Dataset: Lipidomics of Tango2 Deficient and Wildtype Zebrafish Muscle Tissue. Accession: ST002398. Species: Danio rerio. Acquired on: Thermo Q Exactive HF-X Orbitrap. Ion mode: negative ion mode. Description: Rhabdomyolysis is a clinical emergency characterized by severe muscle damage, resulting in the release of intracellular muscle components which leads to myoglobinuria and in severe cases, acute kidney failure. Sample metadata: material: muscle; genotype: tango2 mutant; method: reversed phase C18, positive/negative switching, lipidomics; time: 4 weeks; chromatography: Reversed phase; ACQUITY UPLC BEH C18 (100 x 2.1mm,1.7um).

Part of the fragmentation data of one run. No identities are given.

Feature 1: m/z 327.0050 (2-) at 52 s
**abundant, over 20%** 327.005
**less abundant, 5 to 20%** 216.990	286.992	307.001
**low abundance, up to 5%** 50.412	54.344	58.481	60.651	72.959	74.109	151.255	217.016	308.776

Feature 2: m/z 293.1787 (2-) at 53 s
**abundant, over 20%** 96.959	293.180
**less abundant, 5 to 20%** 218.021
**low abundance, up to 5%** 50.869	58.210	60.601	70.716	72.251	112.985	148.883	164.836	252.990	272.999	301.660	312.794

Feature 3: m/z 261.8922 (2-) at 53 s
**abundant, over 20%** 219.846	223.839	228.903	246.869	261.893
**less abundant, 5 to 20%** 160.842	184.877	202.888	210.893	219.028	220.854	224.908	225.836	242.918	279.857
**low abundance, up to 5%** 58.698	60.570	67.725	100.502	104.742	116.410	140.080	196.205

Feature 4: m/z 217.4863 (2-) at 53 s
**abundant, over 20%** 127.870	159.860
**less abundant, 5 to 20%** 128.877	172.993	181.897
**low abundance, up to 5%** 125.872	126.873	145.026	170.887	172.867	219.013	219.037

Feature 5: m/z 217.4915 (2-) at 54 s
**abundant, over 20%** 127.869	159.860
**less abundant, 5 to 20%** 128.877	172.992	181.897
**low abundance, up to 5%** 60.567	61.987	122.893	124.891	125.873	126.873	145.026	157.863	158.847	172.867	219.071

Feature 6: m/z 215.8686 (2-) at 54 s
**abundant, over 20%** 125.872	157.863
**less abundant, 5 to 20%** 126.880
**low abundance, up to 5%** 61.987	122.893	141.912	170.870	219.061

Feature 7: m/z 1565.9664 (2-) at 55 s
**abundant, over 20%** 215.965
**less abundant, 5 to 20%** 188.544	295.654	301.656	421.702	472.269	529.282	709.716	726.848

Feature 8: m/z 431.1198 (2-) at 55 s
**abundant, over 20%** 173.058	199.038	218.993	231.075	411.006
**less abundant, 5 to 20%** 57.008	60.325	60.572	74.961	78.090	160.842	162.839	171.056	370.990	390.991	431.120

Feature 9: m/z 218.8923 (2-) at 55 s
**abundant, over 20%** 60.600	61.987	127.870	128.869	129.867	160.842	161.856	166.866	170.987	174.989	175.038	190.993	198.982	199.000	201.835	201.880
**less abundant, 5 to 20%** 130.888	135.024	172.884	178.992	202.886	237.854

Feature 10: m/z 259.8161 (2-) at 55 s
**abundant, over 20%** 221.843	223.839
**low abundance, up to 5%** 59.024	60.572	62.575	67.620	170.077	217.850	218.851	218.875	223.814	244.065	248.161	259.817	270.212	278.729

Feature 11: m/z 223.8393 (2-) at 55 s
**abundant, over 20%** 223.840
**less abundant, 5 to 20%** 164.836	178.833
**low abundance, up to 5%** 60.572	93.908	99.278	99.924	123.902	124.388	125.899	177.838	186.872	204.884	205.829	218.843	218.867	221.843

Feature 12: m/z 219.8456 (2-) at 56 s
**abundant, over 20%** 219.846
**low abundance, up to 5%** 129.866	160.842	161.856	184.876	201.834	201.880	202.887
